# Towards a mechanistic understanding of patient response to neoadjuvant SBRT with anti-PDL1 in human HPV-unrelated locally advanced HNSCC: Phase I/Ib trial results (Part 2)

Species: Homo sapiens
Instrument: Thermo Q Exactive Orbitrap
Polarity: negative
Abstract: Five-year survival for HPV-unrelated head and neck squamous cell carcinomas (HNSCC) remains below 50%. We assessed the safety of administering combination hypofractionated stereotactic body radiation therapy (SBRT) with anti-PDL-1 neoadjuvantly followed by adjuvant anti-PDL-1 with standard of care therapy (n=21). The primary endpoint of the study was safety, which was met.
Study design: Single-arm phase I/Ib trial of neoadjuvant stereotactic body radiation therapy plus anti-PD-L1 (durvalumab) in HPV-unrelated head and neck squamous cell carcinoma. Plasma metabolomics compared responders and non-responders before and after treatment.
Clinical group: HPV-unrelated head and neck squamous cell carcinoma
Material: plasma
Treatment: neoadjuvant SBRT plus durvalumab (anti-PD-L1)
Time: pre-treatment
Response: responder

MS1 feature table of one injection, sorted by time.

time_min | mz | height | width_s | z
1.44 | 195.065 | 8.9e3 | 7 | -
1.45 | 147.030 | 1.0e4 | 19 | -
1.46 | 82.016 | 6.5e3 | 16 | -
1.46 | 213.149 | 5.0e3 | 5 | -
1.46 | 133.014 | 4.1e3 | 3 | -
1.47 | 107.995 | 7.5e3 | 9 | -
1.47 | 124.998 | 6.3e3 | 6 | -
1.48 | 103.002 | 3.2e4 | 41 | -
1.48 | 129.018 | 9.1e3 | 12 | -
1.48 | 128.009 | 6.1e3 | 2 | -
1.48 | 96.027 | 6.1e3 | 7 | -
1.48 | 212.932 | 5.8e3 | 3 | -
1.48 | 288.936 | 5.4e3 | 3 | -
1.48 | 131.035 | 1.0e4 | 3 | -
1.48 | 130.058 | 6.1e3 | 6 | -
1.48 | 116.971 | 5.4e3 | 5 | -
1.50 | 260.941 | 6.4e3 | 9 | -
1.50 | 180.041 | 5.5e3 | 5 | -
1.51 | 145.051 | 1.5e4 | 8 | -
1.51 | 257.819 | 7.2e3 | 9 | -
1.51 | 158.089 | 5.1e3 | 4 | -
1.51 | 148.039 | 4.8e3 | 4 | -
1.51 | 232.921 | 4.8e3 | 4 | -
1.52 | 131.035 | 9.9e3 | 3 | -
1.52 | 239.077 | 6.5e3 | 3 | -
1.52 | 187.987 | 5.9e3 | 12 | -
1.52 | 98.011 | 5.5e3 | 9 | -
1.53 | 134.046 | 5.4e3 | 10 | -
1.54 | 154.946 | 9.6e3 | 37 | -
1.54 | 199.097 | 5.6e3 | 8 | -
1.55 | 124.998 | 6.9e3 | 5 | -
1.55 | 126.864 | 4.9e3 | 8 | -
1.55 | 240.910 | 4.9e3 | 4 | -
1.55 | 210.958 | 4.9e3 | 3 | -
1.55 | 116.042 | 4.6e3 | 3 | -
1.56 | 91.029 | 1.8e5 | 5 | -
1.56 | 176.970 | 5.1e3 | 5 | -
1.56 | 152.944 | 4.3e3 | 3 | -
1.57 | 140.985 | 4.6e4 | 48 | -
1.57 | 106.013 | 8.6e3 | 28 | -
1.57 | 130.965 | 8.3e3 | 20 | -
1.57 | 96.976 | 7.5e3 | 28 | -
1.57 | 213.112 | 5.8e3 | 9 | -
1.57 | 148.964 | 5.6e3 | 8 | -
1.57 | 188.985 | 2.1e5 | 5 | 1
1.57 | 197.807 | 2.1e4 | 9 | -
1.57 | 195.810 | 1.9e4 | 9 | -
1.57 | 204.966 | 1.2e4 | 16 | -
1.57 | 199.804 | 9.2e3 | 17 | -
1.57 | 176.046 | 6.6e3 | 8 | -
1.57 | 115.002 | 6.6e3 | 11 | -
1.57 | 177.077 | 6.5e3 | 9 | -
1.57 | 205.072 | 6.5e3 | 19 | -
1.57 | 125.023 | 6.5e3 | 16 | -
1.57 | 165.836 | 6.1e3 | 12 | -
1.57 | 255.822 | 5.8e3 | 4 | -
1.57 | 171.955 | 5.8e3 | 11 | -
1.57 | 128.899 | 5.8e3 | 4 | -
1.57 | 126.934 | 5.2e3 | 5 | -
1.58 | 172.885 | 6.1e3 | 12 | -
1.58 | 107.925 | 5.5e3 | 11 | -
1.59 | 131.035 | 1.1e4 | 6 | -
1.59 | 172.141 | 5.1e3 | 6 | -
1.61 | 91.029 | 1.9e5 | 3 | -
1.61 | 189.966 | 9.5e3 | 9 | -
1.61 | 176.983 | 5.3e3 | 6 | -
1.61 | 180.041 | 5.3e3 | 4 | -
1.61 | 162.019 | 4.5e3 | 4 | -
1.62 | 147.963 | 1.2e4 | 16 | -
1.62 | 147.920 | 1.0e4 | 9 | -
1.62 | 142.025 | 9.4e3 | 41 | -
1.62 | 94.970 | 9.3e3 | 28 | -
1.62 | 152.034 | 6.4e3 | 4 | -
1.62 | 259.007 | 6.2e3 | 4 | -
1.62 | 130.013 | 5.5e3 | 8 | -
1.62 | 109.014 | 5.4e3 | 6 | -
1.62 | 121.941 | 4.8e3 | 3 | -
1.63 | 88.002 | 5.4e4 | 46 | -
1.63 | 76.986 | 4.5e4 | 41 | -
1.63 | 90.018 | 3.5e4 | 42 | -
1.63 | 163.951 | 2.4e4 | 42 | -
1.63 | 99.027 | 1.3e4 | 49 | -
1.63 | 114.988 | 7.6e3 | 8 | -
1.63 | 161.979 | 5.6e3 | 20 | -
1.63 | 204.991 | 5.4e3 | 12 | -
1.63 | 212.932 | 5.2e3 | 4 | -
1.64 | 218.949 | 9.4e3 | 6 | -
1.65 | 206.897 | 6.2e3 | 4 | -
1.65 | 280.920 | 5.8e3 | 4 | -
1.66 | 280.989 | 7.3e3 | 6 | -
1.66 | 264.836 | 6.9e3 | 33 | -
1.66 | 116.034 | 5.1e4 | 46 | -
1.66 | 128.958 | 2.2e4 | 7 | -
1.66 | 91.930 | 1.5e4 | 39 | -
1.66 | 94.924 | 1.3e4 | 13 | -
1.66 | 184.915 | 8.5e3 | 5 | -
1.66 | 194.988 | 7.0e3 | 5 | -
1.66 | 83.012 | 6.9e3 | 4 | -
1.67 | 91.029 | 1.9e5 | 4 | -
1.67 | 102.018 | 4.4e4 | 49 | -
1.67 | 104.952 | 2.4e4 | 8 | -
1.67 | 180.972 | 1.8e4 | 7 | -
1.67 | 117.029 | 1.7e4 | 41 | -
1.67 | 116.053 | 1.7e4 | 40 | -
1.67 | 282.936 | 1.4e4 | 8 | -
1.67 | 170.056 | 1.3e4 | 14 | -
1.67 | 128.045 | 1.2e4 | 48 | -
1.67 | 88.011 | 1.0e4 | 39 | -
1.67 | 129.018 | 8.8e3 | 5 | -
1.67 | 142.019 | 8.8e3 | 6 | -
1.67 | 241.217 | 8.1e3 | 22 | -
1.67 | 104.010 | 7.7e3 | 28 | -
1.67 | 128.003 | 7.4e3 | 12 | -
1.67 | 177.077 | 5.4e3 | 3 | -
1.68 | 100.003 | 6.7e4 | 57 | -
1.68 | 105.029 | 7.1e3 | 21 | -
1.68 | 261.914 | 7.0e3 | 5 | -
1.68 | 123.008 | 6.7e3 | 12 | -
1.68 | 171.955 | 6.3e3 | 3 | -
1.68 | 288.988 | 5.7e3 | 2 | -
1.68 | 213.149 | 5.4e3 | 4 | -
1.69 | 203.990 | 3.1e4 | 17 | -
1.69 | 192.964 | 2.2e4 | 20 | -
1.69 | 113.988 | 2.1e4 | 8 | -
1.69 | 118.013 | 8.4e3 | 38 | -
1.69 | 115.002 | 7.4e3 | 5 | -
1.69 | 66.016 | 6.6e3 | 9 | -
1.69 | 176.046 | 6.2e3 | 2 | -
1.69 | 105.959 | 6.1e3 | 3 | -
1.69 | 121.998 | 5.7e3 | 4 | -
1.70 | 242.943 | 9.4e4 | 7 | -
1.70 | 166.923 | 5.2e4 | 12 | -
1.70 | 73.039 | 3.6e4 | 41 | -
1.70 | 304.914 | 3.4e4 | 12 | -
1.70 | 318.929 | 2.8e4 | 11 | -
1.70 | 348.000 | 1.6e4 | 42 | -
1.70 | 148.918 | 1.1e4 | 10 | -
1.70 | 208.939 | 1.1e4 | 9 | -
1.70 | 324.946 | 1.1e4 | 6 | -
1.70 | 232.997 | 9.4e3 | 20 | -
1.70 | 119.945 | 9.1e3 | 8 | -
1.70 | 89.034 | 9.1e3 | 27 | -
1.70 | 240.981 | 8.6e3 | 5 | -
1.70 | 216.966 | 7.9e3 | 6 | -
1.70 | 159.014 | 7.8e3 | 18 | -
1.70 | 190.967 | 7.7e3 | 8 | -
1.70 | 290.775 | 7.5e3 | 4 | -
1.70 | 144.040 | 7.1e3 | 17 | -
1.70 | 150.001 | 7.0e3 | 3 | -
1.70 | 167.045 | 6.9e3 | 3 | -
1.70 | 96.027 | 6.5e3 | 8 | -
1.70 | 76.011 | 6.1e3 | 3 | -
1.70 | 220.995 | 5.6e3 | 2 | -
1.70 | 260.902 | 5.1e3 | 4 | -
1.70 | 144.065 | 4.9e3 | 5 | -
1.71 | 288.936 | 8.6e3 | 11 | -
1.71 | 248.960 | 7.7e3 | 5 | -
1.71 | 164.926 | 1.5e5 | 13 | -
1.71 | 256.959 | 5.3e4 | 8 | -
1.71 | 178.942 | 4.7e4 | 24 | -
1.71 | 193.926 | 2.9e4 | 13 | -
1.71 | 176.959 | 2.4e4 | 10 | -
1.71 | 218.982 | 2.3e4 | 16 | -
1.71 | 246.886 | 1.9e4 | 4 | -
1.71 | 310.931 | 1.8e4 | 6 | -
1.71 | 157.011 | 1.7e4 | 8 | -
1.71 | 191.945 | 1.2e4 | 10 | -
1.72 | 74.023 | 2.1e5 | 44 | -
1.72 | 107.024 | 1.4e5 | 53 | -
1.72 | 115.919 | 1.2e5 | 8 | -
1.72 | 114.018 | 7.2e4 | 55 | -
1.72 | 193.910 | 6.7e4 | 49 | -
1.72 | 101.034 | 5.2e4 | 47 | -
1.72 | 149.936 | 3.6e4 | 20 | -
1.72 | 130.086 | 3.6e4 | 1 | -
1.72 | 152.045 | 3.5e4 | 49 | -
1.72 | 440.860 | 2.7e4 | 2 | -
1.72 | 568.772 | 2.6e4 | 1 | -
1.72 | 159.978 | 2.3e4 | 14 | -
1.73 | 95.024 | 1.7e5 | 50 | -
1.73 | 136.050 | 1.3e5 | 17 | -
1.73 | 122.035 | 1.3e5 | 55 | -
1.73 | 125.034 | 8.7e4 | 53 | -
1.73 | 131.070 | 7.9e4 | 2 | -
1.73 | 100.039 | 7.2e4 | 26 | -
1.73 | 137.034 | 6.0e4 | 13 | -
1.73 | 140.045 | 5.8e4 | 18 | -
1.73 | 273.134 | 5.3e4 | 3 | -
1.73 | 98.034 | 5.1e4 | 48 | -
1.73 | 65.997 | 4.3e4 | 55 | -
1.73 | 138.030 | 3.6e4 | 47 | -
1.73 | 145.061 | 3.5e4 | 2 | -
1.73 | 94.028 | 3.0e4 | 2 | -
1.73 | 220.886 | 2.5e4 | 44 | -
1.73 | 84.020 | 2.0e4 | 8 | -
1.73 | 298.807 | 2.0e5 | 28 | -
1.73 | 229.107 | 1.9e5 | 2 | -
1.73 | 232.059 | 1.9e5 | 1 | -
1.73 | 259.155 | 1.9e5 | 2 | 1
1.73 | 137.023 | 1.9e5 | 1 | -
1.73 | 202.050 | 1.8e5 | 1 | -
1.73 | 204.066 | 1.7e5 | 1 | -
1.73 | 129.054 | 1.7e5 | 7 | -
1.73 | 160.934 | 1.5e5 | 2 | -
1.73 | 145.086 | 1.4e5 | 2 | -
1.73 | 218.996 | 1.3e5 | 1 | -
1.73 | 211.097 | 1.1e5 | 2 | -
1.73 | 207.065 | 1.1e5 | 2 | -
1.73 | 185.081 | 1.0e5 | 3 | -
1.73 | 193.050 | 9.8e4 | 2 | -
1.73 | 253.106 | 9.4e4 | 2 | -
1.73 | 275.131 | 9.2e4 | 1 | -
1.73 | 245.139 | 8.9e4 | 2 | -
1.73 | 233.067 | 8.7e4 | 1 | -
1.73 | 247.118 | 8.0e4 | 2 | -
1.73 | 275.114 | 7.7e4 | 1 | -
1.73 | 299.149 | 7.2e4 | 1 | -
1.73 | 241.107 | 6.9e4 | 2 | -
1.73 | 242.140 | 5.8e4 | 2 | -
1.73 | 118.925 | 5.7e4 | 19 | -
1.73 | 133.039 | 5.2e4 | 5 | -
1.73 | 146.035 | 5.0e4 | 2 | -
1.73 | 259.119 | 4.5e4 | 2 | -
1.73 | 297.134 | 4.2e4 | 2 | -
1.73 | 139.050 | 4.1e4 | 9 | -
1.73 | 71.047 | 3.8e4 | 2 | -
1.73 | 166.061 | 3.7e4 | 7 | -
1.73 | 207.926 | 3.3e4 | 3 | -
1.73 | 73.015 | 2.5e4 | 41 | -
1.73 | 156.065 | 2.5e4 | 3 | -
1.74 | 234.131 | 2.1e5 | 1 | -
1.74 | 541.265 | 2.1e5 | 2 | 1
1.74 | 262.620 | 2.1e5 | 2 | -
1.74 | 243.123 | 2.1e5 | 2 | -
1.74 | 213.113 | 2.0e5 | 2 | -
1.74 | 539.249 | 1.9e5 | 1 | -
1.74 | 313.127 | 1.8e5 | 1 | -
1.74 | 227.129 | 1.8e5 | 2 | -
1.74 | 201.112 | 1.6e5 | 2 | -
1.74 | 245.067 | 1.5e5 | 1 | -
1.74 | 199.097 | 1.4e5 | 2 | -
1.74 | 145.049 | 1.3e5 | 1 | -
1.74 | 303.145 | 1.3e5 | 2 | -
1.74 | 189.112 | 1.3e5 | 2 | -
1.74 | 375.097 | 1.3e5 | 1 | -
1.74 | 310.658 | 1.2e5 | 1 | -
1.74 | 72.008 | 1.2e5 | 27 | -
1.74 | 197.081 | 1.2e5 | 2 | -
1.74 | 183.102 | 1.1e5 | 2 | -
1.74 | 200.129 | 1.1e5 | 2 | -
1.74 | 82.039 | 1.1e5 | 17 | -
1.74 | 223.097 | 1.1e5 | 2 | -
1.74 | 291.079 | 1.0e5 | 4 | -
1.74 | 258.171 | 1.0e5 | 2 | -
1.74 | 302.660 | 9.9e4 | 1 | -
1.74 | 269.150 | 9.8e4 | 1 | -
1.74 | 345.156 | 9.7e4 | 1 | -
1.74 | 230.997 | 9.5e4 | 1 | -
1.74 | 287.150 | 9.1e4 | 2 | -
1.74 | 84.052 | 9.0e4 | 1 | -
1.74 | 275.150 | 8.5e4 | 2 | -
1.74 | 225.114 | 8.3e4 | 2 | -
1.74 | 245.102 | 8.1e4 | 2 | -
1.74 | 315.085 | 7.8e4 | 4 | -
1.74 | 527.213 | 7.2e4 | 1 | -
1.74 | 135.044 | 7.1e4 | 2 | -
1.74 | 283.119 | 6.8e4 | 2 | -
1.74 | 269.140 | 6.4e4 | 3 | -
1.74 | 329.161 | 5.3e4 | 2 | -
1.74 | 162.066 | 5.0e4 | 6 | -
1.74 | 209.081 | 4.8e4 | 1 | -
1.74 | 217.144 | 3.9e4 | 2 | -
1.74 | 181.086 | 3.5e4 | 3 | -
1.74 | 227.201 | 3.3e4 | 2 | -
1.74 | 317.160 | 3.0e4 | 3 | -
1.74 | 195.102 | 3.0e4 | 2 | -
1.74 | 142.040 | 2.7e4 | 5 | -
1.74 | 141.054 | 2.3e4 | 7 | -
1.74 | 167.070 | 2.1e4 | 2 | -
1.74 | 279.614 | 2.0e5 | 1 | 2
1.74 | 155.070 | 1.7e5 | 2 | -
1.74 | 336.657 | 1.5e5 | 1 | -
1.74 | 143.107 | 1.3e5 | 12 | -
1.74 | 153.091 | 1.1e5 | 2 | -
1.74 | 528.263 | 1.0e5 | 1 | -
1.74 | 385.169 | 9.8e4 | 3 | -
1.74 | 195.066 | 9.2e4 | 2 | -
1.74 | 271.155 | 9.0e4 | 2 | -
1.74 | 525.270 | 7.2e4 | 1 | -
1.74 | 138.066 | 6.9e4 | 4 | -
1.74 | 149.046 | 4.8e4 | 2 | -
1.74 | 135.055 | 4.8e4 | 4 | -
1.74 | 285.134 | 4.7e4 | 2 | -
1.74 | 104.024 | 4.7e4 | 4 | -
1.74 | 164.045 | 4.4e4 | 15 | -
1.74 | 112.039 | 4.2e4 | 9 | -
1.74 | 294.812 | 4.2e4 | 8 | -
1.74 | 155.107 | 3.7e4 | 4 | -
1.74 | 201.077 | 3.7e4 | 4 | -
1.74 | 110.023 | 3.6e4 | 21 | -
1.74 | 301.166 | 3.5e4 | 2 | -
1.74 | 160.953 | 3.3e4 | 14 | -
1.74 | 79.029 | 3.3e4 | 5 | -
1.74 | 160.050 | 3.2e4 | 5 | -
1.74 | 167.107 | 2.7e4 | 2 | -
1.74 | 125.096 | 2.7e4 | 2 | -
1.74 | 199.170 | 2.6e4 | 6 | -
1.74 | 141.066 | 2.4e4 | 3 | -
1.74 | 111.055 | 2.3e4 | 9 | -
1.74 | 67.029 | 1.9e4 | 4 | -
1.75 | 288.620 | 1.0e5 | 1 | -
1.75 | 198.022 | 7.5e4 | 1 | -
1.75 | 151.050 | 7.3e4 | 2 | -
1.75 | 105.044 | 7.0e4 | 10 | -
1.75 | 266.024 | 6.8e4 | 6 | -
1.75 | 462.177 | 6.7e4 | 1 | -
1.75 | 415.197 | 6.5e4 | 2 | -
1.75 | 481.244 | 5.4e4 | 1 | -
1.75 | 227.092 | 4.1e4 | 2 | -
1.75 | 122.023 | 3.3e4 | 14 | -
1.75 | 113.059 | 2.7e4 | 9 | -
1.75 | 192.082 | 1.3e5 | 2 | -
1.75 | 229.144 | 1.2e5 | 2 | -
1.75 | 387.185 | 1.2e5 | 1 | -
1.75 | 92.973 | 3.3e4 | 11 | -
1.76 | 331.176 | 1.7e5 | 2 | -
1.76 | 199.006 | 1.6e5 | 1 | -
1.76 | 215.002 | 1.2e5 | 2 | -
1.76 | 149.060 | 7.2e4 | 2 | -
1.77 | 328.162 | 1.8e5 | 1 | 2
1.77 | 242.996 | 1.4e5 | 1 | -
1.77 | 148.039 | 1.0e5 | 2 | -
1.77 | 613.359 | 1.0e5 | 1 | -
1.77 | 255.233 | 9.3e4 | 30 | -
1.77 | 114.933 | 8.4e4 | 12 | -
1.77 | 150.066 | 7.7e4 | 4 | -
1.77 | 367.098 | 7.0e4 | 4 | -
1.77 | 199.090 | 6.1e4 | 2 | -
1.77 | 565.302 | 4.8e4 | 2 | -
1.77 | 113.023 | 4.5e4 | 5 | -
1.77 | 509.238 | 4.2e4 | 3 | -
1.77 | 189.077 | 3.5e4 | 4 | -
1.77 | 139.075 | 3.5e4 | 4 | -
1.77 | 108.055 | 3.4e4 | 6 | -
1.77 | 241.057 | 3.1e4 | 2 | -
1.77 | 118.931 | 2.3e4 | 2 | -
1.77 | 136.039 | 1.9e4 | 9 | -
1.77 | 110.035 | 1.6e5 | 16 | -
1.77 | 123.055 | 1.3e5 | 10 | -
1.77 | 134.035 | 1.3e5 | 11 | -
1.77 | 286.086 | 1.1e5 | 2 | -
1.77 | 538.129 | 9.4e4 | 1 | -
1.77 | 231.415 | 9.1e4 | 2 | -
1.77 | 627.374 | 8.4e4 | 2 | -
1.77 | 549.185 | 7.7e4 | 2 | -
1.77 | 103.074 | 6.3e4 | 2 | -
1.77 | 283.155 | 4.2e4 | 4 | -
1.77 | 127.075 | 4.0e4 | 5 | -
1.77 | 142.050 | 3.9e4 | 10 | -
1.77 | 343.994 | 3.7e4 | 21 | -
1.77 | 192.926 | 2.8e4 | 10 | -
1.77 | 180.988 | 2.4e4 | 1 | -
1.77 | 164.082 | 2.3e4 | 6 | -
1.78 | 145.050 | 1.4e5 | 2 | -
1.78 | 331.049 | 1.3e5 | 2 | -
1.78 | 464.301 | 1.1e5 | 2 | -
1.78 | 389.113 | 9.5e4 | 1 | -
1.78 | 312.176 | 8.8e4 | 1 | -
1.78 | 315.076 | 7.9e4 | 2 | -
1.78 | 537.178 | 7.6e4 | 1 | -
1.78 | 277.129 | 7.2e4 | 2 | -
1.78 | 230.832 | 7.1e4 | 3 | -
1.78 | 429.069 | 6.4e4 | 2 | -
1.78 | 750.455 | 6.1e4 | 2 | -
1.78 | 567.317 | 5.3e4 | 3 | -
1.78 | 229.018 | 4.7e4 | 3 | -
1.78 | 397.168 | 4.5e4 | 1 | -
1.78 | 561.222 | 4.4e4 | 1 | -
1.78 | 345.104 | 3.9e4 | 2 | -
1.78 | 192.964 | 3.8e4 | 5 | -
1.78 | 327.111 | 3.7e4 | 3 | -
1.78 | 230.828 | 3.6e4 | 3 | -
1.78 | 165.077 | 3.4e4 | 7 | -
1.78 | 107.037 | 2.6e4 | 5 | -
1.78 | 213.022 | 9.9e4 | 2 | -
1.78 | 294.619 | 7.4e4 | 1 | -
1.78 | 321.147 | 6.4e4 | 2 | -
1.78 | 351.052 | 6.1e4 | 2 | -
1.78 | 179.070 | 4.8e4 | 2 | -
1.78 | 334.047 | 4.6e4 | 3 | -
1.78 | 417.213 | 3.6e4 | 2 | -
1.78 | 355.028 | 2.0e4 | 3 | -
1.79 | 269.012 | 6.4e4 | 2 | -
1.79 | 257.012 | 3.5e4 | 1 | -
1.79 | 215.009 | 2.4e4 | 6 | -
1.79 | 130.982 | 2.1e4 | 5 | -
1.79 | 164.926 | 1.5e5 | 3 | -
1.79 | 180.102 | 1.4e5 | 1 | -
1.79 | 172.993 | 1.1e5 | 7 | -
1.79 | 363.060 | 7.8e4 | 4 | -
